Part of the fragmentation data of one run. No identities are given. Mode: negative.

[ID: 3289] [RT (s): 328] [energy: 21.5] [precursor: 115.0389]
M/Z,relative abundance
99.9243,999
97.9298,81
68.9942,134

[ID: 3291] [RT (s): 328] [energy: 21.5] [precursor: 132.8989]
M/Z,relative abundance
115.9194,999
100.9321,73

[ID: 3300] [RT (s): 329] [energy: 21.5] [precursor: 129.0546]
M/Z,relative abundance
129.0546,392
99.9244,917
85.0281,999
84.9838,337

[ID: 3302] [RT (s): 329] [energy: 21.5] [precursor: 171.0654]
M/Z,relative abundance
171.0656,405
153.0906,83
151.1700,62
127.1119,201
127.0753,999
109.0644,129
76.9468,53
59.0124,58

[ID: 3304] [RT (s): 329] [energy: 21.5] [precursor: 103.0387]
M/Z,relative abundance
103.0386,681
100.9245,999
99.9244,391
58.9626,150
57.0331,935

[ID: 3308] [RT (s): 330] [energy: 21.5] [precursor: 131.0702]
M/Z,relative abundance
131.0701,201
113.9249,999
99.9243,262
98.9378,67
87.0437,231
85.0644,141
71.0752,74
71.0718,98
71.0666,105

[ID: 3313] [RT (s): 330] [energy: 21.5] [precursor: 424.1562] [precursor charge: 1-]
M/Z,relative abundance
379.1584,999
144.9223,431
116.9273,48
115.9194,381
100.9322,170
99.9243,690

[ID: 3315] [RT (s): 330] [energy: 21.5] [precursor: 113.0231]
M/Z,relative abundance
68.9942,999

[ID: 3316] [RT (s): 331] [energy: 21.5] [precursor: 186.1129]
M/Z,relative abundance
186.1127,999
169.0863,25
158.8920,75
142.8968,47
142.0947,31
141.9040,53
139.8881,42
127.8886,32
125.0959,619
70.0517,52
70.0476,166

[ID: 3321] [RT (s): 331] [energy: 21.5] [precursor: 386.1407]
M/Z,relative abundance
341.1430,999
265.7686,121
148.1260,131
144.9225,494
115.9192,397
103.1316,129
100.9320,147
99.9243,672
57.9979,126

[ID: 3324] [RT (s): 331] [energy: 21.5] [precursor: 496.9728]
M/Z,relative abundance
285.8235,448
112.9845,714
111.8820,481
71.0768,729
71.0736,999
71.0687,850

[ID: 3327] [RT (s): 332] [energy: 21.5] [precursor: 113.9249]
M/Z,relative abundance
113.9249,999
97.9298,121
69.9976,272
68.9943,293

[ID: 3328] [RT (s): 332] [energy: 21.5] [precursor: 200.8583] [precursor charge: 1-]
M/Z,relative abundance
200.8584,999
156.8943,6
99.9243,80

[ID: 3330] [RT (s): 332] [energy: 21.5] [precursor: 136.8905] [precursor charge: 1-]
M/Z,relative abundance
136.8905,999
114.0204,7
99.9242,9
93.0331,57

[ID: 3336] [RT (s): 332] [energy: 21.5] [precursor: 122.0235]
M/Z,relative abundance
122.0234,770
94.0285,261
68.9335,999
66.0762,44

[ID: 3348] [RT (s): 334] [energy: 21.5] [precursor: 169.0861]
M/Z,relative abundance
169.0860,359
125.0959,999
125.0596,81
123.0802,51
97.0645,43
71.0486,62

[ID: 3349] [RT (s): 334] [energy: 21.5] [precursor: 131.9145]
M/Z,relative abundance
115.9194,999
100.9322,57
99.9243,57

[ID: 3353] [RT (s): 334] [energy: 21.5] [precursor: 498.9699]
M/Z,relative abundance
261.1340,999
255.2335,779
109.1045,559
107.0980,561
102.0285,589
87.8640,627

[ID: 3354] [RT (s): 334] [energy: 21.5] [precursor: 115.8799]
M/Z,relative abundance
99.9243,999

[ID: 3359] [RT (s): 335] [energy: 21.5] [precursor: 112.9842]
M/Z,relative abundance
112.9842,85
68.9942,999

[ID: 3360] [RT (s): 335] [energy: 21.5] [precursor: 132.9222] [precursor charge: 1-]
M/Z,relative abundance
132.9222,197
116.9195,49
115.9194,999
100.9321,89

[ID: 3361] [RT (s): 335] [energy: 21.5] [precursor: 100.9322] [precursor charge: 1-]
M/Z,relative abundance
100.9642,6
100.9322,999
100.9247,206
100.9029,5
100.8976,6
99.9243,270

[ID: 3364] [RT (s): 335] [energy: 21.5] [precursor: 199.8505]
M/Z,relative abundance
199.8503,999
182.7799,11
155.8918,28
155.1067,39
99.9243,86

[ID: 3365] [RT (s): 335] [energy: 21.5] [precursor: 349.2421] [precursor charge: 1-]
M/Z,relative abundance
349.2419,999
198.2519,21
190.0421,18
138.4666,16
70.4336,45
70.4294,83
50.4822,15

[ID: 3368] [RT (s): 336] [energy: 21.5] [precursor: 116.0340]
M/Z,relative abundance
100.9247,48
99.9243,999
70.8945,86

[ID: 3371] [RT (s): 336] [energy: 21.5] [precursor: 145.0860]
M/Z,relative abundance
116.9273,47
116.9195,126
115.9194,999
101.9323,80
100.9322,768
99.9245,57

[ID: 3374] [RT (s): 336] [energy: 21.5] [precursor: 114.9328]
M/Z,relative abundance
114.9328,999
99.9244,871
97.9299,105
68.9943,142

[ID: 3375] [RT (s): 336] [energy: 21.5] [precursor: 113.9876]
M/Z,relative abundance
113.9875,158
97.9298,384
71.0680,72
71.0637,45
69.9976,842
68.9942,999

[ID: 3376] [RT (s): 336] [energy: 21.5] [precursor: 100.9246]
M/Z,relative abundance
100.9629,6
100.9321,999
100.9246,245
100.8983,6
99.9243,285

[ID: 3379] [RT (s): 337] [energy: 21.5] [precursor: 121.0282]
M/Z,relative abundance
121.0282,999
97.1085,19
94.0284,68

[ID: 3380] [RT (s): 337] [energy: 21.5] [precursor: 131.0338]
M/Z,relative abundance
131.0339,95
113.9249,999
99.9243,278
98.9378,61
87.0436,215
85.0645,94

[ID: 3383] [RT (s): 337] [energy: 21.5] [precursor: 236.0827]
M/Z,relative abundance
236.0834,292
222.8618,158
190.9276,173
187.1697,176
178.0397,999
176.0246,862
174.0087,303
146.9374,166
145.9300,240
109.1305,161
103.9187,558
91.9298,242

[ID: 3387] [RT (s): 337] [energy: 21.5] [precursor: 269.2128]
M/Z,relative abundance
269.2123,999
267.2691,60
198.2181,50
144.9997,58
78.9908,54
55.0000,46

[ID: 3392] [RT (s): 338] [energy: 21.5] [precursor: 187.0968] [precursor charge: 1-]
M/Z,relative abundance
187.0969,999
169.0860,26
159.8933,56
158.8922,50
143.8976,42
142.8976,20
126.0993,31
125.0958,455
113.9251,19
70.0698,108
59.0123,22

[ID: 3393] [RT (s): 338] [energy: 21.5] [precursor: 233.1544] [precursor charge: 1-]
M/Z,relative abundance
233.1542,999
188.9416,19
159.0649,17
88.9343,8
83.0486,18

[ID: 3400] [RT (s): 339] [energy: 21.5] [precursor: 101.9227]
M/Z,relative abundance
101.9227,529
99.9243,999

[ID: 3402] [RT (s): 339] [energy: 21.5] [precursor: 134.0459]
M/Z,relative abundance
134.0459,283
117.9173,144
116.9194,999
101.9324,52

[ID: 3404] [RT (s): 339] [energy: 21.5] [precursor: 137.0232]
M/Z,relative abundance
137.0231,954
113.8846,118
93.0330,999
74.9133,111
71.0778,128
71.0747,247
71.0711,449
71.0663,139
65.9253,100

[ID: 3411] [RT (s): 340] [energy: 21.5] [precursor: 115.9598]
M/Z,relative abundance
115.9599,60
99.9243,999
70.5291,119

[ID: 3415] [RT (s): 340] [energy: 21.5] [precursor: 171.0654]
M/Z,relative abundance
171.0649,326
127.1117,181
127.0752,999
109.0649,82
82.9200,61

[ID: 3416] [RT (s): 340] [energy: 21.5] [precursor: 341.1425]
M/Z,relative abundance
341.1426,999
313.2742,22
308.7897,17
295.2238,21
279.9365,16
278.9665,19
269.2854,103
267.2689,67
266.0717,19
207.8714,45
206.8735,122
193.9262,118
192.9279,112
183.8724,23
180.8584,25
177.8611,27
165.8613,19
149.9358,162
148.9374,31
147.9197,52
146.9221,166
116.9270,118
99.9242,20
91.9301,21
90.9317,86
89.9241,54
81.0664,16
64.9538,15

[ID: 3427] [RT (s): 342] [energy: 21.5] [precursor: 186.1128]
M/Z,relative abundance
186.1127,999
158.8922,67
142.8967,48
141.9039,34
139.8886,36
125.0959,561

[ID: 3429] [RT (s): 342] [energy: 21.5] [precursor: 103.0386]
M/Z,relative abundance
103.0386,692
100.9244,999
99.9245,227
70.0030,113
57.0331,901
55.9342,124

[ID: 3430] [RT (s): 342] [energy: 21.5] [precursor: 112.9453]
M/Z,relative abundance
68.9942,999

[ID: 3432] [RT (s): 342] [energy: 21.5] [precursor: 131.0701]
M/Z,relative abundance
131.0700,207
113.9250,999
99.9243,267
98.9375,81
87.0438,286
85.0644,70

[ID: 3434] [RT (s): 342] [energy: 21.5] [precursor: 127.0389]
M/Z,relative abundance
127.0384,133
104.0548,84
97.2645,103
83.0486,414
79.7188,86
72.7500,88
69.6804,999
69.6763,155
69.3608,82
53.1571,101

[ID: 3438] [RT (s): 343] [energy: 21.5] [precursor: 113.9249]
M/Z,relative abundance
113.9249,999
97.9298,104
69.9976,185
68.9942,203

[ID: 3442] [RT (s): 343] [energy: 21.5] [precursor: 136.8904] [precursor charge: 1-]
M/Z,relative abundance
136.8905,999
93.0330,60

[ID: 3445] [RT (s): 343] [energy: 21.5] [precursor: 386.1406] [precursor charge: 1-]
M/Z,relative abundance
341.1426,999
298.0351,62
254.8671,68
239.0735,76
155.1013,70
144.9224,433
115.9196,344
100.9322,82
99.9244,538

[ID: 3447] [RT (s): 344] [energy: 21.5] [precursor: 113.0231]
M/Z,relative abundance
68.9942,999

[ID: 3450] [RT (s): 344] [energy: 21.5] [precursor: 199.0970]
M/Z,relative abundance
199.0965,637
156.8942,336
155.8929,118
155.1067,999
154.8947,213
152.9152,125
131.8725,84
119.0657,95
110.9420,272
109.0642,104
99.9246,238
97.9301,161
96.9248,296
72.0621,78

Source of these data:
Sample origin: Solanum lycopersicum
Instrument: Thermo Q Exactive Plus Orbitrap
Sample: method: C30 reversed phase, negative mode; strain: Moneymaker; treatment: control (no waterlogging); extract: isopropanol/chloroform/methanol lipid extraction; material: roots; chromatography: Reversed phase; Thermo Accucore C30 (150 x 2.1mm,2.6um)
Dataset: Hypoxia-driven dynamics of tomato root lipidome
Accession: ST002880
